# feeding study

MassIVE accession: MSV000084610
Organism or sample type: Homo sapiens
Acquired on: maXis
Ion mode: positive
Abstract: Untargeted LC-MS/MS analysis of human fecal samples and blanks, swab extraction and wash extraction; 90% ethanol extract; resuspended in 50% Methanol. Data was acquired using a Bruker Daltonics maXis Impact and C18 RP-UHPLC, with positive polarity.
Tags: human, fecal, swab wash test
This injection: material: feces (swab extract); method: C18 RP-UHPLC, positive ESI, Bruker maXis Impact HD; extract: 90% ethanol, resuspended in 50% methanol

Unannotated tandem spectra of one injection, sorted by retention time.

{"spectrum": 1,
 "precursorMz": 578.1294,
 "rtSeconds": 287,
 "peaks": [[221.149, 6], [178.124, 4], [177.121, 38], [175.105, 3], [155.106, 10], [146.101, 16], [144.084, 4], [134.096, 6], [133.092, 100], [131.076, 6], [124.087, 40], [117.097, 4], [111.078, 4], [102.072, 41], [89.064, 79], [87.048, 15], [80.058, 20], [73.032, 21]]}

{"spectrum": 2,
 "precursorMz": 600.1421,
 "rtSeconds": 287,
 "peaks": [[221.149, 6], [177.121, 37], [175.105, 4], [168.115, 4], [155.107, 10], [146.101, 16], [144.084, 4], [134.096, 6], [133.092, 100], [131.076, 6], [124.087, 36], [117.097, 5], [111.078, 4], [102.072, 36], [89.064, 70], [87.048, 14], [80.058, 17], [73.032, 18]]}

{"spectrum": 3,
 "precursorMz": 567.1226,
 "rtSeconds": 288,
 "peaks": [[221.150, 5], [177.121, 35], [155.107, 9], [146.101, 13], [144.083, 4], [134.096, 7], [133.092, 100], [131.077, 5], [124.087, 34], [117.096, 4], [113.064, 3], [111.078, 5], [102.072, 41], [90.068, 4], [89.064, 71], [87.049, 14], [80.058, 16], [73.032, 23]]}

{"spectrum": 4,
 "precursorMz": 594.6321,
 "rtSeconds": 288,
 "peaks": [[466.257, 6], [437.258, 6], [343.183, 14], [221.149, 9], [177.121, 46], [166.098, 8], [155.107, 8], [146.101, 17], [144.084, 14], [134.096, 6], [133.092, 100], [131.077, 7], [124.087, 36], [102.072, 34], [89.064, 70], [87.048, 15], [80.058, 16], [73.032, 17]]}

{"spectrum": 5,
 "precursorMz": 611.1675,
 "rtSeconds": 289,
 "peaks": [[303.194, 4], [221.155, 6], [180.115, 9], [177.126, 37], [168.120, 4], [155.111, 11], [146.105, 16], [134.099, 6], [133.096, 100], [131.080, 6], [124.090, 38], [117.100, 5], [111.081, 4], [102.075, 38], [89.066, 74], [87.051, 16], [80.061, 16], [73.034, 21]]}

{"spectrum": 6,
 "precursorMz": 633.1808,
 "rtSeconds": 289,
 "peaks": [[221.155, 6], [178.129, 3], [177.126, 36], [175.110, 4], [168.120, 4], [155.111, 11], [146.105, 16], [134.099, 7], [133.096, 100], [131.080, 6], [124.090, 35], [117.100, 5], [111.081, 4], [102.075, 36], [89.066, 63], [87.051, 13], [80.061, 14], [73.034, 15]]}

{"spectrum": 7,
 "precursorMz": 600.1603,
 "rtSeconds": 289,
 "peaks": [[221.155, 5], [177.126, 36], [155.111, 11], [146.105, 16], [134.099, 6], [133.096, 100], [131.080, 5], [124.090, 38], [117.100, 4], [115.084, 3], [113.068, 4], [111.081, 4], [102.075, 36], [90.070, 3], [89.066, 70], [87.051, 15], [80.061, 18], [73.034, 19]]}

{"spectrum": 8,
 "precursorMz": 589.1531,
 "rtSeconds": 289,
 "peaks": [[467.271, 8], [466.266, 33], [465.260, 85], [464.253, 100], [447.249, 7], [421.268, 20], [406.243, 17], [405.237, 8], [392.227, 14], [348.234, 22], [346.219, 11], [343.191, 8], [299.162, 6], [177.125, 10], [133.096, 28], [124.090, 12], [102.075, 11], [89.066, 23]]}

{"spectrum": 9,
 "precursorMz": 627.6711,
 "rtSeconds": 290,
 "peaks": [[221.156, 9], [177.126, 42], [168.120, 6], [166.102, 7], [155.111, 9], [146.105, 17], [144.088, 14], [134.099, 6], [133.096, 100], [131.080, 6], [124.090, 33], [117.100, 6], [111.081, 4], [102.075, 36], [89.066, 64], [87.051, 13], [80.060, 16], [73.034, 14]]}

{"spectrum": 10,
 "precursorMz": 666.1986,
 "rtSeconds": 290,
 "peaks": [[221.153, 7], [177.124, 39], [175.108, 5], [168.118, 5], [155.109, 13], [146.104, 17], [134.098, 7], [133.095, 100], [131.079, 7], [124.089, 38], [117.099, 6], [113.067, 3], [111.080, 3], [102.074, 36], [89.066, 65], [87.050, 15], [80.060, 14], [73.033, 16]]}

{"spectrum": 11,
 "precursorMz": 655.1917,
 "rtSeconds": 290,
 "peaks": [[221.153, 6], [177.124, 37], [175.109, 4], [168.118, 4], [155.109, 12], [146.103, 18], [134.098, 7], [133.095, 100], [131.079, 6], [124.089, 37], [117.099, 5], [113.067, 3], [111.080, 4], [102.074, 36], [89.066, 63], [87.050, 13], [80.060, 15], [73.033, 15]]}

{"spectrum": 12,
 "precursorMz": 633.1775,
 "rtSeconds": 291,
 "peaks": [[221.153, 5], [177.124, 38], [175.108, 4], [168.118, 4], [155.110, 12], [146.104, 18], [134.098, 7], [133.095, 100], [131.079, 6], [124.089, 37], [117.099, 6], [115.083, 4], [111.080, 5], [102.074, 43], [89.066, 72], [87.050, 14], [80.060, 18], [73.033, 17]]}

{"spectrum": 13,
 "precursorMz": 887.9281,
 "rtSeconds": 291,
 "peaks": [[221.153, 11], [199.139, 7], [177.124, 51], [175.108, 8], [168.119, 7], [155.110, 16], [146.103, 19], [134.098, 7], [133.095, 100], [131.079, 8], [124.089, 28], [117.098, 8], [113.067, 4], [102.074, 19], [89.066, 45], [87.050, 13], [80.060, 6], [73.033, 4]]}

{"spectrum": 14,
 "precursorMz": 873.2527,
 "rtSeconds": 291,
 "peaks": [[221.154, 12], [199.139, 6], [178.127, 4], [177.124, 51], [175.108, 8], [168.118, 7], [155.110, 17], [146.104, 19], [134.099, 6], [133.095, 100], [131.079, 8], [124.089, 28], [117.099, 7], [102.074, 19], [89.066, 47], [87.050, 13], [80.060, 8], [73.033, 4]]}

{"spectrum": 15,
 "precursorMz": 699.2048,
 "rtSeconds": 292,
 "peaks": [[221.148, 6], [177.120, 39], [175.104, 5], [168.114, 5], [155.106, 13], [146.100, 19], [134.095, 7], [133.092, 100], [131.076, 7], [124.086, 38], [117.096, 6], [113.064, 4], [111.078, 4], [102.072, 35], [89.063, 65], [87.048, 16], [80.058, 14], [73.032, 14]]}

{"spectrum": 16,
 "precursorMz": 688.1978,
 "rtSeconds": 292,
 "peaks": [[221.148, 7], [178.123, 4], [177.120, 40], [175.104, 5], [168.114, 5], [155.106, 14], [146.100, 19], [134.095, 7], [133.092, 100], [131.076, 7], [124.086, 39], [117.096, 6], [111.077, 4], [102.072, 37], [89.064, 60], [87.048, 14], [80.058, 15], [73.032, 12]]}

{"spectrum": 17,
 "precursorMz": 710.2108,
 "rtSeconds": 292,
 "peaks": [[221.148, 7], [178.123, 4], [177.120, 40], [175.104, 5], [168.114, 5], [155.106, 13], [146.100, 18], [134.095, 6], [133.092, 100], [131.076, 7], [124.086, 39], [117.096, 6], [113.064, 4], [102.072, 35], [89.064, 58], [87.048, 14], [80.058, 13], [73.032, 12]]}

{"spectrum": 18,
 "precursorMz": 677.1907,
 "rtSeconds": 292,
 "peaks": [[221.148, 5], [177.120, 39], [175.103, 4], [168.114, 5], [159.108, 4], [155.106, 12], [146.100, 17], [134.095, 6], [133.092, 100], [131.076, 6], [124.086, 38], [117.095, 5], [111.078, 5], [102.072, 37], [89.064, 61], [87.048, 15], [80.058, 15], [73.032, 14]]}

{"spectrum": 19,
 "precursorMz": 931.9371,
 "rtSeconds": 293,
 "peaks": [[265.176, 6], [221.148, 14], [199.134, 7], [177.120, 51], [175.104, 9], [168.114, 9], [155.106, 16], [146.100, 19], [134.096, 6], [133.092, 100], [131.076, 9], [124.086, 28], [117.096, 7], [113.064, 5], [102.072, 22], [89.063, 48], [87.048, 13], [80.058, 6]]}

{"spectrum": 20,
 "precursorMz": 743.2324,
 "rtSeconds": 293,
 "peaks": [[221.148, 7], [199.134, 4], [177.120, 40], [175.104, 5], [168.114, 6], [155.106, 14], [146.100, 20], [134.095, 6], [133.092, 100], [131.076, 7], [124.086, 38], [117.096, 7], [113.064, 4], [102.072, 33], [89.063, 59], [87.048, 15], [80.058, 13], [73.031, 12]]}

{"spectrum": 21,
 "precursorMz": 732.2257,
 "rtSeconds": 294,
 "peaks": [[221.148, 8], [199.134, 4], [178.123, 4], [177.120, 41], [175.104, 5], [168.114, 7], [155.106, 15], [146.100, 19], [134.095, 7], [133.091, 100], [131.076, 7], [124.086, 38], [117.096, 6], [102.072, 35], [89.063, 57], [87.048, 14], [80.058, 12], [73.032, 11]]}

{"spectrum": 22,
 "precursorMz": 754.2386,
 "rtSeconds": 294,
 "peaks": [[221.148, 8], [199.134, 4], [178.123, 4], [177.120, 42], [175.104, 6], [168.114, 6], [155.106, 15], [146.100, 20], [134.095, 7], [133.092, 100], [131.076, 7], [124.086, 39], [117.096, 7], [102.072, 32], [89.063, 56], [87.048, 14], [80.058, 12], [73.031, 10]]}

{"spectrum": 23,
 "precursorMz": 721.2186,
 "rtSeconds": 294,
 "peaks": [[221.148, 7], [199.133, 4], [177.120, 41], [175.104, 5], [168.114, 5], [155.106, 14], [146.100, 20], [134.095, 6], [133.091, 100], [131.076, 7], [124.086, 39], [117.095, 7], [111.077, 4], [102.072, 35], [89.063, 59], [87.048, 14], [80.058, 12], [73.031, 11]]}

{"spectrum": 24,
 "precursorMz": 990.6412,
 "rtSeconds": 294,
 "peaks": [[265.176, 6], [221.148, 15], [219.132, 5], [199.134, 7], [177.120, 52], [175.104, 10], [168.114, 9], [155.105, 14], [146.100, 19], [134.095, 6], [133.091, 100], [131.076, 8], [124.086, 26], [117.096, 8], [113.065, 5], [102.072, 16], [89.063, 44], [87.048, 14]]}

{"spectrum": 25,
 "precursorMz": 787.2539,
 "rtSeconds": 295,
 "peaks": [[221.146, 9], [199.132, 5], [177.118, 44], [175.102, 6], [168.113, 7], [155.104, 15], [146.099, 21], [134.094, 6], [133.090, 100], [131.075, 8], [124.085, 37], [117.095, 7], [113.063, 5], [102.071, 32], [89.063, 57], [87.047, 15], [80.057, 11], [73.031, 10]]}

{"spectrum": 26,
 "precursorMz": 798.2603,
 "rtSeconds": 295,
 "peaks": [[221.146, 10], [199.132, 5], [177.118, 44], [175.102, 6], [168.113, 8], [155.104, 15], [146.099, 22], [134.094, 6], [133.090, 100], [131.075, 7], [124.085, 37], [117.095, 7], [113.063, 4], [102.071, 31], [89.063, 52], [87.047, 13], [80.057, 10], [73.031, 8]]}

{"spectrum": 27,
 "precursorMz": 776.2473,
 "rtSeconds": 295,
 "peaks": [[221.146, 9], [199.132, 5], [177.118, 43], [175.103, 6], [168.113, 7], [155.104, 16], [146.099, 21], [134.094, 6], [133.090, 100], [131.075, 7], [124.085, 38], [117.095, 7], [113.064, 4], [102.071, 33], [89.063, 54], [87.047, 14], [80.057, 10], [73.031, 9]]}

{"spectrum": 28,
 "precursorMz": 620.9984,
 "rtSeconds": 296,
 "peaks": [[221.146, 5], [177.118, 33], [168.112, 4], [159.107, 3], [155.104, 11], [146.099, 17], [134.094, 6], [133.090, 100], [131.074, 5], [124.085, 41], [117.095, 5], [111.077, 5], [102.071, 42], [90.066, 3], [89.063, 65], [87.047, 15], [80.057, 17], [73.031, 18]]}

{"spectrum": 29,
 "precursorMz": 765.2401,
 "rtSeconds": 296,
 "peaks": [[221.146, 8], [199.132, 4], [177.118, 43], [175.102, 5], [168.113, 6], [155.105, 15], [146.099, 21], [134.094, 6], [133.090, 100], [131.074, 7], [124.085, 38], [117.095, 6], [113.064, 5], [102.071, 33], [89.063, 52], [87.047, 14], [80.057, 12], [73.031, 9]]}

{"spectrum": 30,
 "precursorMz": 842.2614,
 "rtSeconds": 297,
 "peaks": [[221.139, 10], [199.126, 6], [177.112, 47], [175.097, 7], [168.107, 8], [155.099, 16], [146.094, 22], [134.090, 6], [133.086, 100], [131.070, 8], [124.081, 36], [117.091, 8], [113.060, 5], [102.068, 29], [89.060, 53], [87.044, 14], [80.055, 9], [73.029, 8]]}
